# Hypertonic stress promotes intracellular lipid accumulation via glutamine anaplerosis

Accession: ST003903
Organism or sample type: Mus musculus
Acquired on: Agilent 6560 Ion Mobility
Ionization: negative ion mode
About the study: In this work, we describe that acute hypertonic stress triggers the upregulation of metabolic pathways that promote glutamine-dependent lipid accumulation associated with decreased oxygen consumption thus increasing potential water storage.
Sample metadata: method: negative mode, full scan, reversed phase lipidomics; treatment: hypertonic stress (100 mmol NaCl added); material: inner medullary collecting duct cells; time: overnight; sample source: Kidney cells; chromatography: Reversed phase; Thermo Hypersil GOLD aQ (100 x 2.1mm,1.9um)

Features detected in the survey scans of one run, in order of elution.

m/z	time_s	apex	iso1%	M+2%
923.0584	692	7.5e3	-	-
1613.0623	693	1.4e4	108	58
363.0083	693	1.2e4	-	-
911.5533	693	9.6e3	-	-
649.0333	693	9.3e3	-	-
273.0077	693	8.6e3	-	-
660.4601	694	1.3e4	-	-
307.0031	694	1.3e4	-	-
694.4301	694	1.1e4	-	-
549.0226	694	1.1e4	-	-
361.0088	694	1.1e4	-	-
659.0340	694	1.1e4	-	-
759.0422	694	9.3e3	-	-
837.0498	694	9.1e3	-	-
849.0523	694	8.9e3	-	-
951.5204	695	2.0e4	53	-
664.4189	695	1.4e4	-	-
413.0126	695	1.2e4	-	-
563.0250	695	1.1e4	-	-
591.0298	695	1.0e4	-	-
671.0368	695	1.0e4	-	-
729.0404	695	1.0e4	-	-
785.0468	695	1.0e4	-	-
617.0312	695	9.6e3	-	-
180.9908	695	9.2e3	-	-
499.0194	696	1.2e4	-	-
577.0276	696	1.1e4	-	-
645.0312	696	1.1e4	-	-
559.0268	696	1.1e4	-	-
411.0122	696	1.1e4	-	-
369.0079	696	1.1e4	-	-
751.0432	696	1.0e4	-	-
733.0418	696	1.0e4	-	-
687.0379	696	9.9e3	-	-
603.0304	696	9.8e3	-	-
739.0418	696	9.5e3	-	-
825.0498	696	8.9e3	-	-
795.0464	696	8.6e3	-	-
903.0564	696	8.6e3	-	-
887.0555	696	8.5e3	83	-
921.0576	696	7.9e3	-	-
909.0575	696	7.7e3	-	-
969.0614	696	7.5e3	-	-
339.3264	697	2.1e4	-	-
359.0040	697	1.2e4	-	-
381.0071	697	1.2e4	-	-
377.0093	697	1.1e4	-	-
471.0174	697	1.1e4	-	-
321.0069	697	1.1e4	-	-
467.0159	697	1.0e4	-	-
709.0386	697	1.0e4	-	-
292.9991	697	9.5e3	-	-
947.0601	697	7.8e3	-	-
220.9875	697	7.6e3	-	-
927.0594	697	7.6e3	-	-
848.5498	698	1.6e4	-	-
487.0193	698	1.3e4	-	-
611.0302	698	1.2e4	-	-
673.0367	698	1.1e4	-	-
397.0123	698	1.1e4	-	-
329.0047	698	1.1e4	-	-
463.0172	698	1.1e4	-	-
507.0221	698	1.1e4	-	-
365.0116	698	9.9e3	-	-
216.9911	698	9.4e3	-	-
631.0303	698	9.2e3	-	-
859.0521	698	9.0e3	-	-
220.9847	698	8.7e3	-	-
1144.9249	698	8.6e3	-	-
679.5828	698	8.1e3	-	-
911.0571	698	8.1e3	-	-
769.5022	699	2.0e4	-	-
242.9878	699	1.3e4	-	-
623.0318	699	1.2e4	-	-
583.0291	699	1.1e4	-	-
545.0236	699	1.1e4	-	-
345.0076	699	1.1e4	-	-
479.0203	699	1.0e4	-	-
501.0207	699	1.0e4	-	-
737.0421	699	9.9e3	-	-
809.0471	699	9.7e3	-	-
232.9851	699	8.1e3	-	-
214.9950	699	7.8e3	-	-
431.0110	700	1.2e4	-	-
421.0127	700	1.2e4	-	-
447.0175	700	1.2e4	-	-
503.0202	700	1.1e4	-	-
523.0218	700	1.1e4	-	-
527.0237	700	1.1e4	-	-
284.9985	700	1.1e4	-	-
267.0000	700	9.7e3	-	-
779.0457	700	8.9e3	-	-
245.0034	700	8.3e3	-	-
937.0588	700	7.5e3	-	-
714.5058	701	1.7e4	47	-
726.5298	701	1.3e4	-	-
497.0208	701	1.2e4	-	-
333.0095	701	1.1e4	-	-
469.0180	701	1.1e4	-	-
395.0097	701	1.1e4	-	-
475.0187	701	1.0e4	-	-
353.0075	701	1.0e4	-	-
637.0329	701	1.0e4	-	-
521.0224	701	1.0e4	-	-
791.5202	701	9.7e3	-	-
257.0029	701	9.7e3	-	-
553.0260	701	9.4e3	-	-
885.0545	701	9.2e3	-	-
901.0557	701	7.6e3	-	-
619.5661	702	1.9e4	-	-
621.5779	702	1.4e4	-	-
204.9904	702	1.3e4	-	-
369.0038	702	1.3e4	-	-
579.0277	702	1.2e4	-	-
551.5307	702	1.2e4	-	-
589.0302	702	1.0e4	-	-
639.0345	702	1.0e4	-	-
607.0313	702	1.0e4	-	-
567.0247	702	9.6e3	-	-
777.0447	702	9.5e3	-	-
963.0616	702	7.5e3	-	-
957.0616	702	7.4e3	-	-
1475.0342	703	1.7e4	88	53
451.0163	703	1.1e4	-	-
605.0305	703	1.0e4	-	-
647.0333	703	1.0e4	-	-
587.0273	703	9.7e3	-	-
881.0538	703	9.0e3	-	-
821.0487	703	8.9e3	-	-
851.0516	703	8.9e3	-	-
847.0514	703	8.8e3	-	-
865.0527	703	8.2e3	-	-
855.0513	703	8.2e3	-	-
943.0597	703	7.5e3	-	-
917.0575	703	7.5e3	-	-
513.0215	704	1.2e4	-	-
304.9966	704	1.1e4	-	-
651.0339	704	1.1e4	-	-
365.0089	704	1.1e4	-	-
1492.0166	704	1.0e4	96	-
457.0159	704	1.0e4	-	-
853.0516	704	9.1e3	-	-
635.0333	704	9.0e3	-	-
608.5687	704	8.5e3	-	-
893.0553	704	8.3e3	-	-
1094.9280	704	7.9e3	-	-
967.0609	704	7.4e3	-	-
893.5535	705	1.7e4	58	-
242.9911	705	1.5e4	-	-
317.0033	705	1.2e4	-	-
601.0300	705	1.2e4	-	-
531.0206	705	1.1e4	-	-
517.0199	705	1.1e4	-	-
741.0416	705	1.0e4	-	-
459.0171	705	1.0e4	-	-
783.0461	705	9.8e3	-	-
789.0460	705	9.8e3	-	-
833.0494	705	9.7e3	-	-
723.0400	705	9.7e3	-	-
727.0395	705	9.5e3	-	-
755.0433	705	9.4e3	-	-
815.0491	705	8.9e3	-	-
229.1440	705	8.5e3	-	-
925.0590	705	8.3e3	-	-
873.0525	705	8.2e3	-	-
792.5330	706	1.4e4	-	-
373.0096	706	1.4e4	-	-
569.0260	706	1.3e4	-	-
563.4692	706	1.3e4	-	-
299.0008	706	1.2e4	-	-
543.0258	706	1.2e4	-	-
641.0332	706	1.1e4	-	-
461.0179	706	1.1e4	-	-
371.0103	706	1.1e4	-	-
697.0396	706	1.0e4	-	-
557.0266	706	1.0e4	-	-
683.0375	706	1.0e4	-	-
691.0375	706	9.9e3	-	-
315.0060	706	9.5e3	-	-
653.0350	706	9.4e3	-	-
803.0481	706	9.2e3	-	-
186.9993	706	9.1e3	-	-
267.0056	706	8.9e3	-	-
863.0536	706	8.6e3	-	-
222.9991	706	8.5e3	-	-
853.6767	706	7.6e3	-	-
949.0605	706	7.6e3	-	-
813.5443	707	1.5e4	-	-
339.0069	707	1.4e4	-	-
465.0174	707	1.3e4	-	-
264.9911	707	1.2e4	-	-
435.0132	707	1.1e4	-	-
537.0222	707	1.1e4	-	-
375.0058	707	1.1e4	-	-
757.0434	707	1.0e4	-	-
613.0292	707	1.0e4	-	-
793.0472	707	9.2e3	-	-
341.0051	708	1.6e4	-	-
391.0071	708	1.3e4	-	-
389.0098	708	1.2e4	-	-
495.0196	708	1.1e4	-	-
693.0372	708	1.1e4	-	-
283.0018	708	1.1e4	-	-
403.0116	708	1.1e4	-	-
439.0149	708	1.0e4	-	-
765.0450	708	9.9e3	-	-
681.0358	708	9.4e3	-	-
303.0051	708	9.2e3	-	-
699.0400	708	8.7e3	-	-
841.0504	708	8.7e3	-	-
273.0072	708	8.4e3	-	-
770.5132	709	2.0e4	-	-
351.0065	709	1.6e4	-	-
357.0044	709	1.4e4	-	-
309.0007	709	1.4e4	-	-
280.9984	709	1.4e4	-	-
868.5356	709	1.3e4	-	-
286.9984	709	1.3e4	-	-
301.0045	709	1.3e4	-	-
809.5287	709	1.2e4	-	-
473.0145	709	1.2e4	-	-
551.0265	709	1.2e4	-	-
710.4760	709	1.2e4	-	-
313.0053	709	1.2e4	-	-
417.0125	709	1.1e4	-	-
449.0152	709	1.1e4	-	-
657.0359	709	1.1e4	-	-
511.0225	709	1.1e4	-	-
425.0125	709	1.0e4	-	-
485.0177	709	1.0e4	-	-
555.0243	709	1.0e4	-	-
367.0093	709	1.0e4	-	-
867.5357	709	1.0e4	-	-
701.0390	709	1.0e4	-	-
801.0476	709	9.8e3	-	-
585.0274	709	9.5e3	-	-
263.0029	709	9.5e3	-	-
781.0463	709	9.4e3	-	-
244.9975	709	9.1e3	-	-
799.0490	709	9.1e3	-	-
273.0144	709	7.9e3	-	-
897.0557	709	7.8e3	-	-
291.0051	710	1.4e4	-	-
313.0779	710	1.4e4	-	-
423.0109	710	1.3e4	-	-
415.0141	710	1.2e4	-	-
369.0037	710	1.2e4	-	-
337.0058	710	1.2e4	-	-
817.5246	710	1.1e4	-	-
379.0087	710	1.1e4	-	-
429.0137	710	1.1e4	-	-
565.0262	710	1.1e4	-	-
677.0352	710	1.1e4	-	-
625.0320	710	1.0e4	-	-
239.0589	710	1.0e4	-	-
747.0436	710	1.0e4	-	-
575.0275	710	1.0e4	-	-
615.0314	710	9.7e3	-	-
241.0083	710	9.3e3	-	-
745.0413	710	9.0e3	-	-
953.0612	710	7.5e3	-	-
561.0270	711	1.2e4	-	-
285.0010	711	1.1e4	-	-
493.0202	711	1.0e4	-	-
721.0413	711	1.0e4	-	-
165.0396	711	9.9e3	-	-
663.0334	711	9.9e3	-	-
707.0387	711	9.5e3	-	-
735.0426	711	9.5e3	-	-
347.0044	711	9.1e3	-	-
787.0458	711	9.0e3	-	-
255.0053	711	8.6e3	-	-
243.1596	711	7.5e3	-	-
519.0232	712	1.3e4	-	-
355.0109	712	1.2e4	-	-
325.0021	712	1.1e4	-	-
489.0181	712	1.1e4	-	-
349.0062	712	1.0e4	-	-
509.0218	712	1.0e4	-	-
525.0235	712	1.0e4	-	-
593.0300	712	1.0e4	-	-
224.9983	712	1.0e4	-	-
327.0049	712	1.0e4	-	-
276.9927	712	1.0e4	-	-
365.0109	712	9.8e3	-	-
743.0427	712	9.7e3	-	-
767.0455	712	9.5e3	-	-
571.0270	712	9.5e3	-	-
861.0529	712	8.8e3	-	-
867.0541	712	8.7e3	-	-
895.0554	712	8.5e3	-	-
285.2063	712	7.5e3	-	-
838.5619	713	1.9e4	65	-
405.0141	713	1.4e4	-	-
599.0285	713	1.1e4	-	-
679.0368	713	1.1e4	-	-
471.0165	713	1.0e4	-	-
541.0253	713	1.0e4	-	-
619.0312	713	1.0e4	-	-
797.0480	713	9.9e3	-	-
725.0402	713	9.8e3	-	-
905.0560	713	8.6e3	-	-
266.9876	713	8.6e3	-	-
839.5053	714	1.2e4	-	-
633.0327	714	1.1e4	-	-
695.0355	714	1.0e4	-	-
589.0281	714	8.9e3	-	-
831.0510	714	8.9e3	-	-
347.0088	714	8.5e3	-	-
815.5066	714	7.9e3	-	-
643.0336	715	1.1e4	-	-
573.0271	715	1.1e4	-	-
661.0354	715	1.1e4	-	-
491.0192	715	9.9e3	-	-
773.0447	715	9.8e3	-	-
763.0439	715	9.3e3	-	-
843.0510	715	8.8e3	-	-
481.4607	715	8.2e3	-	-
959.0617	715	7.7e3	-	-
879.0548	716	8.3e3	-	-
279.0029	716	8.2e3	-	-
1603.0950	717	1.1e4	95	74
669.0358	717	9.8e3	-	-
771.0461	717	9.7e3	-	-
644.4655	717	9.4e3	-	-
883.0548	717	9.1e3	-	-
1577.0828	717	8.6e3	-	-
819.0488	717	8.5e3	-	-
782.5277	717	8.4e3	-	-
889.0549	717	8.3e3	-	-
638.5796	717	7.6e3	-	-
918.5465	718	2.0e4	57	-
1634.1175	718	1.2e4	94	-
715.0406	718	1.0e4	-	-
791.0452	718	9.3e3	-	-
778.5519	718	9.2e3	-	-
835.0506	718	9.2e3	-	-
731.0407	718	9.0e3	-	-
867.5445	718	8.9e3	-	-
620.5699	718	8.7e3	-	-
751.5165	718	8.4e3	-	-
875.0551	718	8.0e3	-	-
854.5784	718	7.8e3	-	-
1579.0927	719	1.4e4	87	-
331.0008	719	1.2e4	-	-
607.5653	720	1.9e4	-	-
821.5240	720	1.3e4	-	-
827.0498	720	9.9e3	-	-
423.3836	720	7.4e3	-	-
651.5895	721	1.1e4	-	-
931.0585	721	8.1e3	-	-
273.1340	721	7.7e3	-	-
721.6333	721	7.6e3	-	-
508.4769	722	1.1e4	-	-
944.5621	722	9.8e3	-	-
898.5542	722	9.0e3	-	-
409.0107	722	8.9e3	-	-
849.5583	723	1.0e4	-	-
895.5680	724	2.2e4	-	-
687.4792	724	9.0e3	-	-
1529.0788	724	8.3e3	-	-
845.0515	724	8.1e3	-	-
1572.1155	726	1.0e4	85	-
937.5432	726	9.9e3	-	-
955.0608	726	7.6e3	-	-
1496.0847	727	1.9e4	83	46
1530.0789	727	1.6e4	85	44
835.5622	727	1.6e4	-	-
1611.1051	727	1.5e4	93	55
1504.0698	727	1.4e4	81	-
534.4892	727	1.4e4	49	-
763.0442	727	8.1e3	-	-
1627.1015	727	7.8e3	-	-
951.0606	727	7.6e3	-	-
856.5183	727	7.6e3	-	-
1481.0888	728	1.3e4	-	-
1541.0990	729	1.2e4	82	-
467.4458	729	7.8e3	-	-
637.5753	730	1.6e4	-	-
700.4940	730	1.2e4	-	-
902.5900	730	1.1e4	-	-
848.5735	730	1.0e4	-	-
1488.0661	730	1.0e4	117	95
677.6071	731	1.7e4	59	-
593.4086	731	1.4e4	-	-
719.0408	731	1.0e4	-	-
670.4813	731	1.0e4	-	-
495.4417	731	8.3e3	-	-
915.0567	731	7.9e3	-	-
913.0581	731	7.7e3	-	-
933.0584	731	7.4e3	-	-
1601.0862	732	1.7e4	91	-
761.0440	732	9.4e3	-	-
333.0054	732	9.4e3	-	-
811.0487	732	8.7e3	-	-
1194.9223	732	8.6e3	-	-
891.0546	732	8.1e3	-	-
663.5921	732	7.9e3	-	-
565.5527	733	1.1e4	-	-
813.0501	733	9.2e3	-	-
